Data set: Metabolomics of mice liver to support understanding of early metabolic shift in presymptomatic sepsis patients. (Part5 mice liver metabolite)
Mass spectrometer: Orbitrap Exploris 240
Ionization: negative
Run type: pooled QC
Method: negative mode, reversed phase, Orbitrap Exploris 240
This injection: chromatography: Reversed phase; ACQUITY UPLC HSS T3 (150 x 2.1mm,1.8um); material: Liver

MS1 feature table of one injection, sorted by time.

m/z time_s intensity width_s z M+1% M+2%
398.019 390 1.0e5 3 - - -
385.993 390 9.8e4 3 - - -
361.053 390 7.2e4 3 - - -
456.294 390 7.1e4 3 - - -
329.115 390 6.6e4 3 - - -
468.283 390 6.4e4 3 - - -
514.288 390 5.4e4 3 - - -
524.267 390 4.5e4 3 - - -
363.053 390 3.8e4 3 - - -
499.239 391 1.5e5 5 1 29 -
307.130 391 1.1e5 3 - - -
421.223 391 9.1e4 3 - - -
271.166 391 8.4e4 3 - - -
614.317 391 5.8e4 2 - - -
257.049 391 4.3e4 3 - - -
388.005 392 2.1e5 3 - - -
377.133 392 2.1e5 3 - - -
544.299 392 1.8e5 3 - - -
331.128 392 1.6e5 3 - - -
363.065 392 1.5e5 3 - - -
353.036 392 1.3e5 3 - - -
390.002 392 1.2e5 3 - - -
389.013 392 1.2e5 3 - - -
399.115 392 1.1e5 3 - - -
365.065 392 8.7e4 3 - - -
865.911 392 7.7e4 3 2 82 -
364.188 392 7.2e4 4 - - -
391.009 392 6.9e4 3 - - -
796.361 392 5.4e4 3 - - -
431.053 392 5.0e4 3 - - -
448.242 392 4.7e4 4 - - -
379.109 392 3.7e4 3 - - -
358.198 392 2.1e5 3 - - -
489.236 392 1.8e5 3 1 29 -
341.968 392 9.1e4 3 - - -
655.416 392 8.9e4 3 - - -
331.939 392 8.4e4 3 - - -
709.877 392 7.8e4 3 - - -
279.968 392 7.3e4 3 - - -
598.235 392 6.3e4 3 - - -
321.911 392 5.2e4 3 - - -
440.035 392 5.1e4 3 - - -
478.181 392 4.8e4 4 - - -
137.024 392 4.7e4 3 - - -
535.203 393 7.1e4 3 - - -
786.400 393 4.3e4 3 - - -
343.199 394 2.7e5 3 - - -
419.197 394 1.7e5 3 - - -
385.246 394 1.5e5 5 - - -
780.918 394 1.2e5 3 2 75 -
457.191 394 6.8e4 3 - - -
330.204 394 2.0e5 3 - - -
710.335 394 1.6e5 3 - - -
632.319 394 1.6e5 3 - - -
444.197 394 1.2e5 3 - - -
779.388 394 1.2e5 3 2 61 -
659.338 394 9.1e4 3 - - -
370.139 394 4.0e4 3 - - -
599.198 395 1.8e5 3 - - -
316.188 395 1.7e5 3 - - -
514.300 395 1.0e5 3 - - -
548.201 395 7.6e4 3 - - -
531.210 395 7.5e4 3 - - -
521.182 395 7.0e4 3 - - -
472.058 395 5.7e4 3 - - -
767.252 395 3.8e4 3 - - -
357.164 396 2.4e5 3 - - -
368.036 396 2.2e5 3 - - -
343.096 396 1.8e5 3 - - -
311.159 396 1.6e5 3 - - -
931.454 396 1.6e5 3 1 46 -
370.033 396 1.3e5 3 - - -
333.068 396 1.3e5 3 - - -
342.088 396 1.1e5 3 - - -
369.044 396 8.9e4 3 - - -
386.098 396 8.8e4 3 - - -
411.084 396 8.6e4 3 - - -
379.146 396 8.3e4 3 - - -
577.243 396 7.8e4 3 - - -
187.007 396 7.8e4 3 - - -
401.071 396 7.1e4 3 1 37 -
345.096 396 7.1e4 3 - - -
456.081 396 6.3e4 3 - - -
384.099 396 6.0e4 3 - - -
371.041 396 5.6e4 3 - - -
392.050 396 5.5e4 3 - - -
279.148 396 4.8e4 3 - - -
391.042 396 4.5e4 3 - - -
414.186 396 1.3e5 3 1 18 -
286.177 396 1.0e5 3 - - -
458.212 396 6.5e4 3 - - -
334.177 396 6.4e4 4 - - -
359.140 396 5.6e4 3 - - -
372.100 396 5.3e4 3 - - -
448.170 396 5.0e4 3 - - -
380.196 396 5.0e4 5 - - -
102.934 396 4.6e4 7 - - -
370.153 396 3.9e4 3 - - -
366.146 397 2.5e5 3 - - -
371.266 397 1.7e5 3 - - -
644.306 397 1.0e5 3 - - -
530.187 397 7.0e4 3 - - -
407.193 397 6.4e4 2 - - -
480.139 397 6.1e4 3 - - -
501.247 397 5.1e4 5 - - -
380.183 397 4.4e4 5 - - -
399.273 398 2.3e5 3 1 18 -
680.817 398 7.9e4 3 - - -
754.401 398 7.1e4 2 - - -
348.192 398 4.6e4 4 - - -
525.341 398 9.5e4 3 - - -
375.131 398 7.6e4 3 - - -
669.431 398 3.7e4 3 - - -
334.123 399 2.0e5 3 - - -
489.124 399 1.0e5 3 - - -
421.209 399 9.0e4 3 - - -
474.171 399 6.1e4 3 - - -
411.108 399 5.9e4 3 - - -
440.202 399 5.6e4 3 - - -
357.214 399 3.9e4 4 - - -
326.209 400 1.8e5 3 - - -
430.181 400 1.3e5 3 - - -
897.452 400 1.2e5 3 2 104 -
428.201 400 1.1e5 3 - - -
371.230 400 1.0e5 3 - - -
360.214 400 1.0e5 3 - - -
350.185 400 9.3e4 3 - - -
485.223 400 8.4e4 5 - - -
159.066 400 7.4e4 3 - - -
279.084 400 7.3e4 3 - - -
514.325 400 7.1e4 3 - - -
443.251 400 4.9e4 3 - - -
575.266 400 1.4e5 3 2 77 -
344.183 400 1.3e5 3 - - -
314.209 400 1.2e5 3 - - -
328.224 400 1.1e5 3 - - -
429.235 400 7.3e4 4 - - -
241.119 400 6.2e4 3 - - -
445.231 400 6.1e4 3 - - -
373.188 400 5.7e4 2 - - -
885.488 401 2.6e5 3 1 55 -
576.239 401 2.5e5 2 - - -
343.096 401 2.5e5 3 - - -
311.159 401 2.4e5 3 - - -
333.068 401 1.6e5 3 - - -
369.044 401 1.2e5 3 - - -
345.096 401 1.1e5 3 - - -
392.183 401 1.1e5 7 - - -
112.988 401 8.9e4 4 - - -
379.146 401 8.9e4 3 - - -
548.270 401 8.9e4 3 - - -
279.148 401 7.8e4 3 - - -
401.071 401 7.8e4 3 - - -
384.100 401 7.7e4 3 - - -
558.388 401 6.7e4 3 - - -
529.300 401 4.5e4 3 - - -
368.036 402 2.2e5 3 - - -
370.033 402 1.3e5 3 - - -
487.109 402 1.3e5 3 - - -
386.098 402 1.3e5 3 - - -
342.088 402 1.1e5 3 - - -
411.083 402 9.3e4 3 - - -
619.307 402 9.2e4 3 - - -
701.893 402 9.1e4 3 2 68 -
364.188 402 8.5e4 5 - - -
456.080 402 7.4e4 3 - - -
376.070 402 6.7e4 3 - - -
102.934 402 6.6e4 14 - - -
489.027 402 6.0e4 3 - - -
409.091 402 5.8e4 3 - - -
699.863 402 5.7e4 3 2 84 -
244.168 402 5.6e4 3 - - -
436.111 402 5.6e4 3 - - -
373.115 402 5.6e4 3 - - -
419.121 402 4.6e4 3 - - -
329.089 402 3.9e4 3 - - -
472.174 402 2.1e5 3 - - -
366.180 402 1.6e5 3 - - -
759.405 402 1.5e5 3 1 55 -
393.199 402 1.3e5 3 1 32 -
440.035 402 9.2e4 3 - - -
503.180 402 9.2e4 2 - - -
286.177 402 9.0e4 3 - - -
658.347 402 8.2e4 3 - - -
389.186 402 5.6e4 3 - - -
641.342 402 4.8e4 2 2 116 -
452.183 402 4.5e4 2 - - -
435.238 403 6.9e4 3 - - -
549.270 403 5.5e4 3 - - -
406.235 404 7.4e4 4 - - -
332.165 404 6.3e4 7 - - -
371.230 404 1.3e5 3 - - -
225.008 404 1.0e5 7 - - -
529.213 404 8.8e4 3 - - -
405.251 404 8.5e4 3 - - -
415.220 404 8.0e4 3 - - -
479.299 404 7.5e4 3 - - -
341.935 404 6.6e4 5 - - -
331.907 404 3.7e4 6 - - -
121.029 405 1.2e5 4 - - -
350.172 405 1.1e5 4 - - -
374.222 405 1.0e5 3 - - -
487.160 405 9.4e4 3 - - -
452.238 405 9.2e4 3 - - -
401.241 405 8.9e4 3 - - -
334.177 405 8.0e4 3 - - -
753.882 405 7.0e4 3 2 93 -
384.251 405 6.7e4 3 - - -
565.177 405 6.1e4 3 - - -
357.128 406 2.5e5 3 - - -
521.299 406 2.3e5 3 - - -
207.012 406 1.0e5 3 - - -
879.447 406 9.9e4 3 2 117 -
320.162 406 6.6e4 3 - - -
641.313 406 6.0e4 2 - - -
391.149 406 2.0e5 3 - - -
345.143 406 1.3e5 3 - - -
414.046 406 1.2e5 3 - - -
360.194 406 1.1e5 5 1 17 -
307.130 406 9.5e4 3 - - -
372.214 406 8.3e4 4 - - -
367.052 406 7.0e4 3 - - -
784.440 406 6.8e4 3 - - -
379.081 406 6.2e4 3 - - -
614.331 406 4.3e4 3 - - -
490.066 406 4.0e4 3 - - -
822.485 407 1.7e5 3 2 119 -
159.066 407 1.1e5 3 - - -
472.243 407 6.0e4 3 - - -
151.040 407 4.6e4 3 - - -
735.417 407 3.7e4 5 - - -
690.800 407 3.7e4 3 - - -
528.316 408 7.8e4 3 - - -
479.218 408 7.4e4 3 - - -
115.076 408 6.8e4 3 - - -
903.973 408 6.5e4 3 2 59 -
168.989 408 4.8e4 3 - - -
766.413 408 4.6e4 3 - - -
321.095 408 4.4e4 3 - - -
428.165 408 4.2e4 3 - - -
780.888 408 4.0e4 3 - - -
469.190 408 2.1e5 3 - - -
462.257 408 2.1e5 3 1 18 -
445.267 408 1.9e5 3 - - -
399.261 408 1.5e5 3 - - -
433.213 408 1.5e5 3 - - -
496.209 408 1.4e5 3 - - -
492.196 408 1.0e5 3 1 21 -
344.219 408 1.0e5 3 - - -
486.293 408 9.9e4 3 - - -
304.130 408 7.3e4 3 - - -
314.172 408 7.3e4 3 - - -
458.245 408 5.8e4 3 - - -
725.378 408 4.0e4 3 - - -
179.035 408 3.7e4 3 - - -
845.453 409 1.8e5 3 2 102 -
364.201 409 1.3e5 3 - - -
362.175 409 1.2e5 3 - - -
293.114 409 9.4e4 3 - - -
465.185 409 5.9e4 3 - - -
461.090 409 5.9e4 2 - - -
392.219 410 1.3e5 3 - - -
606.388 410 9.2e4 3 - - -
503.252 410 8.1e4 3 - - -
630.363 410 6.9e4 3 - - -
600.286 410 5.7e4 4 - - -
837.458 410 5.6e4 2 2 89 -
271.065 410 5.3e4 4 - - -
726.319 410 4.9e4 3 2 73 -
545.226 410 1.2e5 2 - - -
428.201 410 1.1e5 3 - - -
439.235 410 1.1e5 3 - - -
592.372 410 9.1e4 2 - - -
377.041 410 5.6e4 3 - - -
403.028 410 5.3e4 6 - - -
796.371 410 4.7e4 4 1 53 -
543.316 410 4.0e4 3 - - -
300.193 411 2.3e5 3 - - -
391.149 411 2.2e5 4 1 21 -
629.803 411 2.2e5 3 2 67 -
499.239 411 1.5e5 3 - - -
377.081 411 1.3e5 4 - - -
345.143 411 1.2e5 5 - - -
852.461 411 1.2e5 3 - - -
230.140 411 1.2e5 3 - - -
413.131 411 1.0e5 3 - - -
236.979 411 1.0e5 4 - - -
421.223 411 8.9e4 3 - - -
402.021 411 8.8e4 5 - - -
414.186 411 7.2e4 3 - - -
247.119 411 6.3e4 3 - - -
578.356 411 6.3e4 2 - - -
563.194 411 6.2e4 3 - - -
644.208 411 6.2e4 3 1 32 -
385.246 411 5.8e4 3 - - -
313.132 411 5.6e4 3 - - -
448.242 411 5.6e4 3 - - -
404.018 411 5.0e4 5 - - -
418.084 411 4.8e4 3 - - -
435.056 411 4.5e4 3 - - -
420.083 411 4.5e4 5 - - -
376.073 411 3.8e4 3 - - -
445.068 411 3.8e4 5 - - -
311.943 412 8.7e4 3 - - -
357.948 412 8.1e4 4 - - -
372.214 412 7.6e4 3 - - -
347.919 412 6.7e4 2 - - -
406.084 412 6.0e4 4 - - -
584.292 412 1.7e5 3 1 32 -
344.219 412 1.2e5 3 - - -
506.275 412 1.0e5 3 - - -
470.299 412 7.4e4 3 - - -
512.321 412 7.1e4 3 - - -
533.294 412 6.8e4 3 - - -
516.304 412 6.7e4 3 - - -
458.212 412 6.3e4 2 - - -
329.953 412 6.3e4 3 - - -
191.932 412 4.6e4 5 - - -
785.388 413 1.2e5 3 - - -
739.845 413 1.1e5 3 2 64 -
429.236 413 1.1e5 3 - - -
253.919 413 1.1e5 46 - - -
172.098 413 6.7e4 3 - - -
525.254 413 5.7e4 2 - - -
405.215 413 5.5e4 5 - - -
102.933 413 4.0e4 3 - - -
543.229 413 3.8e4 5 - - -
756.405 413 3.7e4 3 2 83 -
477.249 414 2.4e5 3 1 33 -
487.278 414 1.6e5 3 - - -
362.208 414 1.5e5 3 - - -
371.230 414 1.4e5 5 - - -
504.268 414 1.4e5 3 - - -
393.191 414 1.2e5 3 1 29 -
420.210 414 1.1e5 3 - - -
441.272 414 9.6e4 3 - - -
401.220 414 9.1e4 3 - - -
521.298 414 6.7e4 3 - - -
443.251 414 5.9e4 3 - - -
476.201 414 5.5e4 3 - - -
722.344 414 5.3e4 3 - - -
403.199 414 4.6e4 3 - - -
243.135 414 1.7e5 3 - - -
910.414 414 1.6e5 5 1 49 -
428.201 414 1.3e5 5 - - -
595.220 414 1.1e5 3 - - -
198.113 414 8.8e4 3 - - -
444.197 414 6.9e4 5 - - -
279.112 414 6.6e4 3 - - -
628.404 414 5.0e4 3 - - -
516.286 415 1.9e5 3 - - -
456.063 415 1.8e5 3 - - -
446.034 415 8.3e4 3 - - -
564.317 415 7.9e4 3 - - -
401.240 415 7.6e4 7 - - -
414.185 415 6.5e4 5 - - -
437.217 415 3.8e4 4 - - -
474.190 416 1.5e5 3 - - -
364.188 416 1.3e5 6 - - -
461.089 416 1.1e5 3 - - -
485.221 416 1.0e5 5 - - -
515.234 416 6.8e4 7 - - -
131.071 416 4.0e4 10 - - -
454.217 416 2.3e5 3 - - -
430.160 416 1.3e5 3 - - -
321.044 416 8.8e4 3 - - -
547.239 416 7.8e4 3 - - -
529.251 416 7.3e4 3 - - -
563.234 416 6.9e4 3 - - -
860.487 416 6.4e4 3 2 95 -
403.220 416 6.4e4 3 - - -
271.929 416 6.0e4 44 - - -
486.258 416 5.7e4 3 - - -
512.238 416 4.3e4 3 - - -
469.223 416 4.2e4 3 - - -
415.256 416 3.9e4 3 - - -
495.246 416 3.8e4 3 - - -
330.204 417 1.8e5 5 1 24 -
274.166 417 1.6e5 3 - - -
333.178 417 1.1e5 3 - - -
406.198 417 1.1e5 3 - - -
511.238 417 6.7e4 3 - - -
747.354 417 6.1e4 3 - - -
225.161 417 5.3e4 3 - - -
807.450 417 4.9e4 2 - - -
465.235 417 3.9e4 3 - - -
202.108 418 2.5e5 3 - - -
384.175 418 1.8e5 3 - - -
433.246 418 1.2e5 3 1 19 -
306.159 418 7.4e4 3 - - -
888.005 418 7.3e4 3 2 85 -
406.235 418 7.0e4 6 1 28 -
270.182 418 6.7e4 3 - - -
565.322 418 5.0e4 5 - - -
201.113 418 4.9e4 3 - - -
102.934 418 4.5e4 7 - - -
654.302 418 4.0e4 3 - - -
372.214 418 1.2e5 6 1 17 -
378.203 418 1.2e5 3 - - -
429.236 418 1.1e5 3 - - -
